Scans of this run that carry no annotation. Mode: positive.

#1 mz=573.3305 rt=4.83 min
123.079 | 730
133.088 | 956
149.131 | 483
169.087 | 505
173.098 | 505
227.132 | 601
241.106 | 505
243.120 | 666
245.141 | 580
341.173 | 623
343.055 | 526
385.226 | 515
459.224 | 526
465.165 | 569
555.334 | 999
570.318 | 730
571.298 | 719
571.354 | 558

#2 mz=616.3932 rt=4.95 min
89.060 | 508
133.084 | 392
212.911 | 415
225.930 | 352
245.935 | 379
246.920 | 999
247.933 | 450
269.934 | 468
287.950 | 433
331.955 | 598
393.971 | 799
455.984 | 571
457.992 | 401
475.992 | 566
477.990 | 589
540.003 | 656
583.308 | 392
613.286 | 518

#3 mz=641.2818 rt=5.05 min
89.061 | 116
133.087 | 205
155.109 | 125
213.131 | 157
227.061 | 102
227.126 | 463
239.140 | 123
245.068 | 222
263.079 | 320
301.095 | 176
453.177 | 565
453.239 | 108
454.178 | 218
471.187 | 184
638.372 | 176
639.338 | 351
639.437 | 104
641.282 | 999

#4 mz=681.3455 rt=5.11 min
89.059 | 79
173.144 | 69
179.102 | 107
189.107 | 86
191.129 | 88
205.119 | 74
437.179 | 84
473.311 | 71
493.250 | 69
603.961 | 74
667.892 | 72
677.442 | 129
678.383 | 117
678.436 | 95
679.327 | 207
679.376 | 167
679.460 | 999
681.340 | 715

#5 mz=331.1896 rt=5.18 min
83.087 | 110
99.082 | 106
127.108 | 94
149.058 | 222
173.119 | 182
175.101 | 94
197.128 | 150
212.212 | 103
237.139 | 106
237.203 | 103
241.207 | 91
273.163 | 97
273.222 | 106
295.233 | 103
312.287 | 97
313.201 | 106
329.170 | 128
331.190 | 999

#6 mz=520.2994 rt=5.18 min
114.048 | 154
123.085 | 175
133.085 | 243
137.133 | 149
155.106 | 149
156.096 | 145
177.123 | 265
291.195 | 154
354.195 | 192
389.227 | 171
413.974 | 162
473.277 | 162
485.566 | 149
490.314 | 166
503.284 | 149
517.310 | 999
518.276 | 166
518.314 | 504

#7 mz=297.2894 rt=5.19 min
81.067 | 69
99.079 | 80
124.083 | 86
130.078 | 89
153.133 | 66
161.135 | 95
171.103 | 89
171.124 | 75
183.097 | 89
193.094 | 89
219.112 | 95
227.058 | 72
247.144 | 77
251.170 | 83
260.080 | 69
279.189 | 75
295.228 | 241
297.291 | 999

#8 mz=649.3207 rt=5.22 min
89.061 | 220
109.098 | 105
133.091 | 169
174.125 | 90
191.133 | 160
195.104 | 75
235.155 | 97
293.170 | 79
425.137 | 75
449.271 | 93
463.245 | 128
511.215 | 77
645.392 | 136
646.390 | 147
647.344 | 385
647.393 | 524
647.730 | 119
649.320 | 999

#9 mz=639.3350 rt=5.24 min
89.058 | 245
133.087 | 260
157.091 | 104
173.118 | 178
193.121 | 138
325.212 | 158
451.235 | 212
499.269 | 138
629.049 | 102
636.327 | 121
636.380 | 203
636.448 | 102
637.272 | 144
637.320 | 505
637.355 | 347
637.409 | 451
637.467 | 152
639.330 | 999

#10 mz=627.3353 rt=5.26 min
89.062 | 127
103.076 | 122
115.079 | 130
117.097 | 134
133.091 | 232
175.095 | 222
177.115 | 254
195.109 | 120
227.122 | 142
235.155 | 122
490.287 | 130
589.384 | 122
624.033 | 999
624.348 | 176
624.380 | 151
625.041 | 252
625.326 | 325
625.357 | 300

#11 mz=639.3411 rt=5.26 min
115.073 | 117
145.088 | 127
184.078 | 133
204.137 | 120
213.168 | 120
241.211 | 117
283.177 | 117
296.264 | 124
329.200 | 140
368.703 | 117
451.232 | 212
453.254 | 140
456.241 | 165
636.393 | 197
636.441 | 149
637.326 | 330
637.383 | 282
639.335 | 999

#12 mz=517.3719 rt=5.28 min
89.061 | 169
133.088 | 133
149.095 | 234
227.064 | 151
245.060 | 144
247.130 | 144
275.163 | 169
276.157 | 122
345.238 | 133
352.170 | 165
427.276 | 144
443.277 | 122
453.300 | 122
461.295 | 133
497.292 | 126
515.302 | 794
515.374 | 349
517.372 | 999

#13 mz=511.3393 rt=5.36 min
153.095 | 44
155.099 | 85
163.024 | 53
169.110 | 44
184.071 | 47
224.140 | 45
313.169 | 45
323.222 | 47
360.013 | 45
395.225 | 68
435.243 | 64
473.306 | 49
495.394 | 62
508.338 | 52
508.395 | 45
509.242 | 67
509.309 | 78
511.339 | 999

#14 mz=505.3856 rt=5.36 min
135.117 | 36
175.144 | 26
225.098 | 172
226.104 | 44
327.226 | 29
342.266 | 61
350.318 | 536
351.322 | 96
402.239 | 32
453.337 | 32
469.299 | 27
482.067 | 27
487.343 | 40
502.361 | 30
503.254 | 48
503.296 | 183
503.335 | 199
505.386 | 999

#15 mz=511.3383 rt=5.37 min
121.098 | 80
155.101 | 126
157.102 | 64
167.107 | 73
189.171 | 99
191.107 | 83
206.134 | 62
211.125 | 62
237.084 | 61
320.227 | 67
373.204 | 64
455.276 | 61
508.197 | 69
508.293 | 62
509.314 | 93
509.339 | 125
509.398 | 61
511.343 | 999

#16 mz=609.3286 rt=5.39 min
115.080 | 75
133.085 | 56
209.122 | 57
211.096 | 72
295.273 | 57
393.275 | 57
421.224 | 147
424.246 | 60
425.271 | 68
427.352 | 57
433.171 | 57
437.166 | 63
606.366 | 62
606.416 | 128
607.275 | 82
607.347 | 223
607.412 | 120
609.326 | 999

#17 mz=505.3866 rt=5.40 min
125.098 | 37
133.088 | 45
138.070 | 34
139.114 | 38
145.105 | 35
156.079 | 52
199.126 | 36
207.141 | 40
225.096 | 238
233.115 | 45
291.199 | 39
350.315 | 903
351.319 | 290
444.318 | 38
485.323 | 47
503.297 | 331
503.338 | 229
505.384 | 999

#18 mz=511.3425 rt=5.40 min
89.063 | 110
105.071 | 93
137.099 | 127
153.103 | 93
159.133 | 99
195.099 | 116
204.042 | 93
205.031 | 104
207.139 | 133
233.167 | 96
250.086 | 96
325.673 | 93
435.251 | 96
455.343 | 96
495.388 | 113
509.278 | 217
509.334 | 116
511.337 | 999

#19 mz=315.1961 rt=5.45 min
88.076 | 22
131.086 | 28
145.068 | 44
147.080 | 63
155.113 | 25
171.080 | 55
187.113 | 559
188.116 | 63
199.113 | 135
209.129 | 52
213.123 | 82
227.143 | 45
269.186 | 61
295.226 | 36
298.274 | 21
313.182 | 49
313.221 | 27
315.197 | 999

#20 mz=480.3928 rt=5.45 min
177.109 | 114
199.165 | 264
200.103 | 210
219.139 | 86
283.172 | 78
301.216 | 80
345.185 | 80
350.321 | 442
351.315 | 190
368.323 | 100
405.157 | 116
443.290 | 84
463.307 | 112
477.279 | 178
477.332 | 206
478.280 | 118
478.410 | 154
480.392 | 999

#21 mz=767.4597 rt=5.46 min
89.061 | 66
236.159 | 49
299.126 | 77
326.041 | 57
348.731 | 57
407.210 | 51
419.221 | 59
435.244 | 46
505.354 | 53
581.306 | 59
685.297 | 47
735.957 | 55
747.423 | 53
763.412 | 58
764.486 | 82
765.442 | 213
765.496 | 147
767.469 | 999

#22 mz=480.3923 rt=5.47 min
151.104 | 46
157.100 | 48
199.169 | 107
200.103 | 114
249.144 | 47
275.184 | 46
281.301 | 49
282.291 | 71
304.156 | 68
337.281 | 49
350.317 | 503
351.319 | 89
387.146 | 50
405.163 | 68
427.257 | 55
478.283 | 84
478.417 | 134
480.392 | 999

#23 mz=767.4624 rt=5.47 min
87.045 | 304
89.058 | 344
133.092 | 230
145.107 | 321
169.086 | 218
192.133 | 287
219.105 | 212
227.131 | 276
275.116 | 230
303.151 | 212
357.201 | 247
359.126 | 212
530.257 | 212
577.339 | 253
663.351 | 258
727.938 | 230
765.437 | 999
765.508 | 517

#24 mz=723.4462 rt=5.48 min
99.081 | 55
103.075 | 62
133.086 | 58
139.065 | 82
208.147 | 60
227.128 | 101
235.150 | 61
409.244 | 64
551.306 | 55
631.358 | 57
705.428 | 64
707.417 | 69
720.393 | 64
720.461 | 83
721.328 | 60
721.408 | 96
721.432 | 111
723.452 | 999

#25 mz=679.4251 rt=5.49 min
89.061 | 96
115.076 | 123
127.110 | 91
133.087 | 128
184.069 | 101
192.971 | 96
203.102 | 96
225.103 | 101
367.231 | 91
509.348 | 113
676.304 | 118
676.375 | 103
676.415 | 113
677.301 | 135
677.388 | 283
677.414 | 320
677.471 | 192
679.422 | 999

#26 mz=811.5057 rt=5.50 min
123.080 | 87
133.085 | 113
134.090 | 84
149.097 | 89
168.116 | 68
183.107 | 113
227.212 | 68
337.879 | 70
360.175 | 74
389.003 | 78
415.279 | 70
502.285 | 72
699.421 | 87
793.508 | 70
808.423 | 144
809.428 | 190
809.489 | 192
811.504 | 999

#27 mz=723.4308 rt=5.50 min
121.102 | 543
133.081 | 632
175.116 | 617
181.123 | 661
226.106 | 632
279.229 | 617
289.181 | 558
293.141 | 514
315.200 | 632
407.302 | 661
531.196 | 558
539.323 | 543
557.656 | 617
565.343 | 588
660.791 | 543
720.424 | 558
721.422 | 999
721.490 | 925

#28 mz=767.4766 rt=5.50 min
81.070 | 109
143.105 | 156
189.151 | 109
207.027 | 135
227.029 | 112
250.801 | 109
251.132 | 103
341.189 | 135
407.287 | 126
669.370 | 132
704.372 | 106
712.423 | 129
722.242 | 135
764.438 | 167
764.507 | 144
765.448 | 611
765.484 | 417
767.476 | 999

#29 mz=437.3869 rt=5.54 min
83.053 | 12
109.061 | 12
139.086 | 48
154.094 | 12
155.083 | 17
157.096 | 184
158.100 | 31
177.131 | 16
179.110 | 14
200.141 | 23
207.134 | 14
239.151 | 12
249.153 | 17
394.339 | 12
420.342 | 16
435.319 | 245
435.373 | 131
437.386 | 999

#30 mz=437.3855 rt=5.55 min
139.083 | 18
156.082 | 23
157.097 | 182
158.102 | 24
159.104 | 12
177.113 | 11
200.135 | 16
213.125 | 10
239.159 | 10
322.250 | 10
341.278 | 13
375.202 | 11
417.265 | 12
435.238 | 29
435.275 | 59
435.318 | 124
435.371 | 65
437.385 | 999

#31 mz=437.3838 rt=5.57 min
122.069 | 15
135.107 | 12
139.082 | 23
145.106 | 17
155.082 | 28
157.096 | 251
158.098 | 44
163.076 | 14
207.138 | 12
211.172 | 21
240.262 | 15
262.202 | 12
265.103 | 15
325.326 | 16
385.269 | 15
435.320 | 131
435.368 | 172
437.385 | 999

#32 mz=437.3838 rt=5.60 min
127.079 | 18
133.080 | 18
139.085 | 21
155.079 | 23
157.098 | 278
210.091 | 18
226.118 | 20
239.151 | 19
289.159 | 20
325.319 | 68
351.315 | 20
370.209 | 21
421.289 | 20
434.386 | 20
435.274 | 60
435.320 | 84
435.364 | 67
437.385 | 999

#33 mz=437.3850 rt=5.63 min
81.070 | 12
127.110 | 13
139.085 | 28
147.118 | 11
157.098 | 205
188.120 | 12
189.114 | 24
200.138 | 11
211.143 | 11
307.316 | 13
325.317 | 43
393.050 | 14
415.161 | 14
435.232 | 23
435.278 | 12
435.319 | 52
435.369 | 70
437.385 | 999

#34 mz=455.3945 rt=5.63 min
97.063 | 127
139.090 | 71
145.100 | 85
157.096 | 225
174.125 | 81
205.132 | 105
275.164 | 83
282.280 | 380
327.309 | 71
395.340 | 93
428.249 | 73
430.205 | 77
436.772 | 75
439.330 | 123
441.178 | 103
453.342 | 117
453.381 | 95
455.394 | 999

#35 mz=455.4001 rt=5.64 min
107.086 | 135
157.100 | 236
173.096 | 118
174.124 | 325
177.111 | 147
187.149 | 124
282.278 | 763
283.281 | 95
290.144 | 101
299.202 | 130
330.251 | 130
374.095 | 98
422.165 | 118
430.184 | 101
437.378 | 95
453.301 | 107
453.374 | 124
455.399 | 999

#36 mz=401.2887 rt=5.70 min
127.077 | 14
141.094 | 11
159.108 | 12
181.056 | 11
210.114 | 13
234.184 | 11
282.279 | 231
283.285 | 27
344.255 | 12
349.179 | 11
354.015 | 11
356.998 | 11
366.199 | 16
383.155 | 12
398.356 | 11
399.231 | 16
399.304 | 49
401.287 | 999

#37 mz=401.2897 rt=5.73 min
83.089 | 12
131.085 | 10
135.082 | 18
189.079 | 12
279.835 | 12
282.279 | 551
283.282 | 91
284.291 | 15
291.271 | 10
311.150 | 17
329.088 | 11
347.001 | 14
355.330 | 13
381.346 | 12
393.199 | 11
399.233 | 16
399.315 | 21
401.287 | 999

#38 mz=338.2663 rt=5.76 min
107.088 | 68
123.039 | 80
125.107 | 108
130.099 | 96
135.117 | 76
147.110 | 64
153.128 | 88
244.088 | 128
293.285 | 64
299.150 | 80
303.280 | 80
305.168 | 124
321.280 | 92
336.721 | 108
338.270 | 999

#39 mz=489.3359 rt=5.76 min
177.114 | 71
189.106 | 45
277.006 | 48
365.141 | 88
383.155 | 180
401.165 | 335
402.167 | 69
419.175 | 271
420.184 | 124
424.183 | 175
437.186 | 135
438.194 | 90
442.197 | 269
444.191 | 48
451.337 | 49
471.304 | 48
487.335 | 145
489.341 | 999

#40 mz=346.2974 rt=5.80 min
231.151 | 92
264.272 | 120
265.245 | 75
266.258 | 78
267.221 | 87
276.119 | 70
282.275 | 271
283.283 | 999
294.228 | 78
310.282 | 123
324.350 | 89
327.261 | 89
327.313 | 98
328.282 | 251
329.291 | 109
330.285 | 89
343.339 | 145
344.339 | 399

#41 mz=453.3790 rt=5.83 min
111.054 | 187
113.071 | 801
137.131 | 111
155.083 | 187
167.114 | 114
169.049 | 132
174.125 | 153
197.090 | 121
199.112 | 132
233.156 | 160
245.070 | 114
267.043 | 114
282.282 | 264
297.240 | 118
451.038 | 118
451.330 | 253
451.381 | 163
453.380 | 999

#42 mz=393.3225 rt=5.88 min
131.082 | 32
137.097 | 23
141.091 | 34
165.124 | 25
167.104 | 26
181.083 | 22
186.084 | 27
209.097 | 29
223.130 | 37
228.134 | 24
254.203 | 28
282.143 | 24
319.250 | 27
339.153 | 24
349.295 | 79
350.293 | 32
391.246 | 29
393.323 | 999

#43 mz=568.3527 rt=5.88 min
89.057 | 78
133.087 | 71
151.077 | 38
156.077 | 56
177.111 | 46
225.099 | 95
227.139 | 52
307.264 | 234
308.267 | 79
432.254 | 44
505.390 | 41
523.373 | 41
565.340 | 105
565.837 | 65
566.298 | 70
566.362 | 65
566.420 | 65
568.352 | 999

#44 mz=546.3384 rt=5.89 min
80.053 | 51
95.086 | 49
133.088 | 112
177.112 | 175
210.117 | 55
254.146 | 50
262.128 | 66
282.273 | 48
298.178 | 60
307.261 | 257
308.263 | 78
331.169 | 48
349.191 | 48
461.263 | 50
528.333 | 48
543.327 | 106
543.811 | 52
546.337 | 999

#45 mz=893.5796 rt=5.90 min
89.061 | 12
177.109 | 8
307.255 | 9
308.267 | 15
309.272 | 10
325.321 | 60
326.330 | 19
413.276 | 8
779.480 | 8
780.483 | 11
795.543 | 13
889.626 | 48
890.457 | 10
890.514 | 10
890.621 | 15
891.486 | 11
891.529 | 14
893.581 | 999

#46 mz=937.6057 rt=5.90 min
145.105 | 12
250.230 | 11
251.134 | 12
307.262 | 21
308.268 | 40
325.322 | 36
468.303 | 11
599.116 | 21
770.884 | 11
823.503 | 22
844.532 | 13
873.718 | 13
913.447 | 13
933.655 | 55
934.549 | 14
934.661 | 21
935.627 | 14
937.605 | 999

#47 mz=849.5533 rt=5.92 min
177.113 | 9
184.073 | 10
307.266 | 19
308.265 | 18
325.324 | 51
326.326 | 13
551.313 | 9
735.462 | 9
736.446 | 9
845.507 | 9
845.556 | 19
845.602 | 13
846.554 | 10
846.596 | 17
847.463 | 14
847.537 | 10
847.577 | 17
849.556 | 999

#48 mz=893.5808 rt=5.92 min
89.059 | 13
245.136 | 12
307.264 | 23
308.297 | 9
309.271 | 13
325.320 | 56
394.320 | 12
531.273 | 12
549.398 | 9
744.223 | 10
779.477 | 22
889.630 | 36
890.552 | 12
890.641 | 15
891.491 | 12
891.518 | 15
891.622 | 9
893.579 | 999

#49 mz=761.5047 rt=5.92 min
89.060 | 15
277.187 | 14
309.230 | 15
317.222 | 18
325.327 | 30
326.322 | 22
451.227 | 15
463.248 | 18
499.311 | 14
545.370 | 14
578.885 | 14
647.401 | 28
657.069 | 16
757.548 | 14
758.557 | 16
758.928 | 17
759.507 | 27
761.500 | 999

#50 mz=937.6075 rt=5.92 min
95.084 | 12
184.075 | 12
307.264 | 25
325.321 | 67
326.321 | 24
393.323 | 30
432.265 | 12
569.409 | 12
754.472 | 18
823.501 | 30
898.617 | 13
933.583 | 17
933.639 | 39
934.593 | 18
934.695 | 16
935.546 | 14
935.648 | 14
937.608 | 999

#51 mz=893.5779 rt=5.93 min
307.263 | 17
309.269 | 12
325.329 | 48
326.323 | 26
415.203 | 12
595.332 | 36
779.473 | 21
889.627 | 45
890.480 | 15
890.532 | 14
890.570 | 12
890.626 | 22
891.472 | 15
891.525 | 15
891.571 | 11
891.635 | 33
892.062 | 11
893.580 | 999

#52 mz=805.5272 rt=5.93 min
309.269 | 16
325.321 | 97
326.320 | 29
363.196 | 18
379.164 | 17
433.192 | 35
446.839 | 20
622.916 | 21
691.415 | 23
737.373 | 16
739.380 | 16
767.533 | 18
801.569 | 23
802.430 | 29
802.569 | 25
803.427 | 22
803.485 | 21
805.528 | 999

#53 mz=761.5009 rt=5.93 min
125.095 | 22
133.062 | 25
133.084 | 21
177.114 | 39
305.963 | 20
307.268 | 27
308.264 | 20
325.324 | 48
337.197 | 21
345.188 | 29
433.195 | 37
463.271 | 21
741.412 | 21
747.440 | 23
758.471 | 30
758.560 | 43
759.454 | 60
761.503 | 999

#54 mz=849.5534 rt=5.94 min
167.104 | 12
167.181 | 15
184.072 | 14
245.125 | 12
308.271 | 31
325.322 | 81
428.249 | 12
507.318 | 13
666.969 | 12
680.409 | 13
733.420 | 12
735.467 | 13
751.531 | 30
845.510 | 47
845.601 | 49
846.618 | 36
847.505 | 27
849.554 | 999

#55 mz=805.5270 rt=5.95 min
89.057 | 19
111.088 | 19
227.128 | 24
307.260 | 23
325.319 | 58
326.326 | 22
415.184 | 56
433.206 | 41
507.276 | 26
658.444 | 22
688.064 | 19
755.366 | 20
756.398 | 23
802.499 | 25
803.008 | 19
803.468 | 32
803.513 | 27
805.526 | 999

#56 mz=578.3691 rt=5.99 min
85.102 | 57
87.046 | 25
89.061 | 94
99.118 | 35
124.079 | 25
133.087 | 107
155.100 | 31
177.112 | 143
199.125 | 47
210.117 | 27
221.136 | 116
494.809 | 30
567.365 | 53
567.870 | 37
575.360 | 81
575.879 | 137
576.392 | 116
578.363 | 999

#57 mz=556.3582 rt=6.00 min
89.061 | 110
111.075 | 28
133.086 | 197
166.091 | 34
177.113 | 90
210.116 | 39
221.135 | 77
227.202 | 33
243.151 | 29
265.166 | 29
461.265 | 39
472.801 | 34
545.864 | 34
553.343 | 60
553.873 | 86
554.372 | 79
554.663 | 29
556.351 | 999

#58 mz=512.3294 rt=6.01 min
89.059 | 174
111.073 | 31
117.089 | 41
124.081 | 55
133.085 | 135
144.075 | 37
157.109 | 35
166.087 | 39
177.112 | 110
188.105 | 40
221.142 | 57
227.203 | 52
482.417 | 38
501.326 | 50
509.312 | 80
509.818 | 122
510.354 | 48
512.324 | 999

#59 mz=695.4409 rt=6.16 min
89.060 | 21
113.132 | 30
133.085 | 88
177.113 | 61
184.073 | 22
190.122 | 24
199.126 | 25
221.144 | 19
243.158 | 29
265.169 | 29
309.189 | 19
684.448 | 57
684.934 | 23
685.451 | 29
692.428 | 44
692.960 | 206
693.476 | 576
695.437 | 999

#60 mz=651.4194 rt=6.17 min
89.061 | 56
102.069 | 23
124.079 | 25
131.070 | 20
133.085 | 42
177.112 | 54
199.126 | 27
221.137 | 21
243.160 | 22
265.165 | 21
355.248 | 21
640.418 | 22
640.921 | 25
648.402 | 67
648.444 | 29
648.932 | 182
649.445 | 474
651.410 | 999

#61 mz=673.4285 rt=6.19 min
89.061 | 52
117.092 | 25
133.085 | 82
155.097 | 30
177.111 | 101
199.126 | 32
221.138 | 45
243.153 | 46
265.165 | 40
271.262 | 23
309.190 | 23
662.435 | 33
662.934 | 30
663.440 | 19
670.413 | 60
670.946 | 236
671.444 | 221
673.423 | 999

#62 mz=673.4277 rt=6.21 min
85.103 | 15
89.060 | 55
124.079 | 20
133.087 | 84
177.113 | 70
188.104 | 20
199.123 | 32
221.139 | 46
243.150 | 24
265.161 | 15
271.266 | 14
279.201 | 16
527.326 | 14
662.432 | 21
670.415 | 53
670.943 | 149
671.449 | 186
673.426 | 999

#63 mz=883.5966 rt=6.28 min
371.339 | 6
393.311 | 9
469.299 | 6
825.549 | 6
879.590 | 9
879.647 | 30
880.606 | 9
880.650 | 7
881.581 | 30
883.597 | 999

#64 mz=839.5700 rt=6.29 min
393.306 | 6
835.620 | 25
836.627 | 15
837.552 | 34
837.620 | 8
839.568 | 999

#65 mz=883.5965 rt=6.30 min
393.309 | 7
879.644 | 35
880.645 | 10
881.580 | 24
883.597 | 999

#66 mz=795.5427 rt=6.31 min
133.089 | 5
407.325 | 16
475.803 | 5
791.513 | 6
791.591 | 20
792.587 | 8
793.523 | 34
795.544 | 999

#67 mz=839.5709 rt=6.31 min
133.089 | 7
177.112 | 9
835.614 | 18
836.626 | 15
837.553 | 30
839.569 | 999

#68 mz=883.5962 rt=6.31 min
133.086 | 8
879.646 | 26
880.640 | 16
881.521 | 5
881.585 | 5
883.596 | 999

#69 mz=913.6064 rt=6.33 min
89.061 | 6
909.649 | 19
910.637 | 10
911.629 | 5
913.606 | 999

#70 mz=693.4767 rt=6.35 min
690.528 | 7
693.476 | 999

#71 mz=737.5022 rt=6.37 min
733.557 | 6
737.502 | 999

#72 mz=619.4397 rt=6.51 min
540.006 | 11
619.440 | 999

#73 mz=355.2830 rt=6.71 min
141.101 | 10
309.329 | 38
353.353 | 999
355.281 | 805

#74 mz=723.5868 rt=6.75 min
353.354 | 31
354.357 | 17
355.282 | 999
356.287 | 168
357.289 | 30
391.294 | 31
392.293 | 11
721.502 | 107
